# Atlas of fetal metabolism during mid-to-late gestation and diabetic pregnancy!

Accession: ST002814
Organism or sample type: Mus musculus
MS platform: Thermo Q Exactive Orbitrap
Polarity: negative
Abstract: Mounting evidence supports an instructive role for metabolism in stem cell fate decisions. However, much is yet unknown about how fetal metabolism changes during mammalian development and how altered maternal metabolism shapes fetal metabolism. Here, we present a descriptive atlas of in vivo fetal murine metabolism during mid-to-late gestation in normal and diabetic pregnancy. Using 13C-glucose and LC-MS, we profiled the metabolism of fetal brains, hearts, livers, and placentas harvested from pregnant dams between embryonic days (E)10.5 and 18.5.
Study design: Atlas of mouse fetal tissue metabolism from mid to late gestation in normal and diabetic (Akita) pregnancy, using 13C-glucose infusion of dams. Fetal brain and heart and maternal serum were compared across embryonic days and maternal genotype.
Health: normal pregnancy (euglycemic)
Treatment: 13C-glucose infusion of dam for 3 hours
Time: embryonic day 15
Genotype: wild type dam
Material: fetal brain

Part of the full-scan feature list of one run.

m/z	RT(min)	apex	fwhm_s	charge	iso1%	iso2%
184.9876	0.38	3.4e4	47	-	-	-
182.8988	0.49	6.9e4	20	-	-	-
165.9975	0.55	1.9e4	31	-	-	-
123.9006	1.06	1.2e4	68	-	-	-
166.0774	1.12	3.0e4	37	-	-	-
411.0883	1.12	1.3e4	58	-	-	-
184.9860	1.23	3.2e4	27	-	-	-
154.9457	1.23	2.2e4	51	-	-	-
343.0624	1.23	1.9e4	51	-	-	-
182.9809	1.23	1.7e4	13	-	-	-
166.0646	1.29	1.6e4	30	-	-	-
865.5003	1.39	1.5e5	15	-	-	-
182.9350	1.39	1.1e5	25	-	-	-
786.5295	1.39	8.8e4	17	-	-	-
484.9907	1.44	2.2e5	26	1	34	-
772.5264	1.44	2.1e5	24	1	72	-
806.4954	1.44	1.9e5	14	1	51	-
832.5114	1.44	1.7e5	17	1	51	-
760.5137	1.44	1.1e5	26	-	-	-
714.5057	1.44	1.1e5	35	1	35	-
808.5106	1.44	9.6e4	26	-	-	-
736.4906	1.44	9.0e4	14	-	-	-
485.1306	1.44	7.8e4	24	-	-	-
782.4959	1.44	7.4e4	21	-	-	-
881.5151	1.44	5.5e4	17	-	-	-
855.4996	1.44	4.7e4	14	-	-	-
98.3960	1.44	4.0e4	14	-	-	-
167.0525	1.44	3.0e4	60	-	-	-
121.3210	1.49	2.1e5	24	-	-	-
722.5116	1.49	2.1e5	32	1	54	-
469.2476	1.49	1.9e5	21	-	-	-
91.1758	1.49	1.5e5	11	-	-	-
88.1726	1.49	1.2e5	11	-	-	-
313.0778	1.49	1.1e5	23	-	-	-
428.2071	1.49	9.8e4	20	-	-	-
760.4864	1.49	9.7e4	20	-	-	-
890.5542	1.49	6.8e4	32	-	-	-
416.7594	1.49	6.6e4	14	-	-	-
121.5719	1.49	6.4e4	21	-	-	-
185.0265	1.49	5.0e4	44	-	-	-
255.1853	1.53	1.7e5	29	-	-	-
368.2616	1.53	1.6e5	29	1	37	-
283.3893	1.53	1.5e5	26	-	-	-
336.3262	1.53	1.3e5	32	1	27	-
342.2464	1.53	1.2e5	23	-	-	-
90.9519	1.53	1.1e5	17	-	-	-
896.5972	1.53	1.1e5	32	1	58	-
93.6187	1.53	9.4e4	26	-	-	-
547.6174	1.53	8.3e4	23	-	-	-
359.1443	1.53	8.2e4	20	-	-	-
839.5247	1.53	8.1e4	14	-	-	-
91.2874	1.53	8.0e4	35	-	-	-
88.0598	1.53	7.6e4	35	-	-	-
255.1739	1.53	6.4e4	12	-	-	-
87.8373	1.53	6.2e4	26	-	-	-
806.5546	1.53	6.0e4	26	-	-	-
854.5885	1.53	6.0e4	32	-	-	-
269.0893	1.53	6.0e4	15	-	-	-
309.1730	1.53	5.5e4	29	-	-	-
799.5597	1.53	4.9e4	38	-	-	-
255.2615	1.53	4.6e4	26	-	-	-
183.0098	1.53	4.5e4	17	-	-	-
688.4901	1.53	4.5e4	38	-	-	-
93.7301	1.53	4.4e4	29	-	-	-
96.2853	1.53	3.9e4	23	-	-	-
96.5093	1.53	3.7e4	11	-	-	-
79.9555	1.53	3.5e4	55	-	-	-
91.2863	1.53	3.5e4	14	-	-	-
85.1703	1.53	3.5e4	11	-	-	-
87.9487	1.53	3.4e4	11	-	-	-
173.0443	1.53	3.1e4	20	-	-	-
738.4919	1.58	2.2e5	26	-	-	-
303.1440	1.58	2.1e5	17	-	-	-
227.1889	1.58	2.0e5	12	-	-	-
227.1110	1.58	1.7e5	12	-	-	-
280.1417	1.58	1.7e5	15	-	-	-
400.3052	1.58	1.7e5	20	1	33	-
299.2585	1.58	1.6e5	20	-	-	-
431.1364	1.58	1.4e5	38	-	-	-
267.0915	1.58	1.2e5	20	-	-	-
433.1536	1.58	1.2e5	23	-	-	-
182.8986	1.58	9.7e4	20	-	-	-
298.2377	1.58	9.4e4	23	-	-	-
546.9485	1.58	9.3e4	24	-	-	-
295.1228	1.58	8.5e4	17	-	-	-
776.5459	1.58	7.8e4	35	-	-	-
358.2412	1.58	7.7e4	17	-	-	-
225.1849	1.58	7.0e4	21	-	-	-
70.8159	1.58	6.7e4	23	-	-	-
239.2006	1.58	6.5e4	20	-	-	-
227.2474	1.58	6.5e4	15	-	-	-
136.8213	1.58	5.9e4	14	-	-	-
91.2424	1.58	5.8e4	26	-	-	-
716.5202	1.58	5.6e4	44	-	-	-
778.5579	1.58	5.5e4	41	-	-	-
91.0634	1.58	5.5e4	29	-	-	-
267.2322	1.58	5.4e4	17	-	-	-
371.2794	1.58	5.4e4	15	-	-	-
84.9464	1.58	4.9e4	17	-	-	-
403.3061	1.58	4.3e4	23	-	-	-
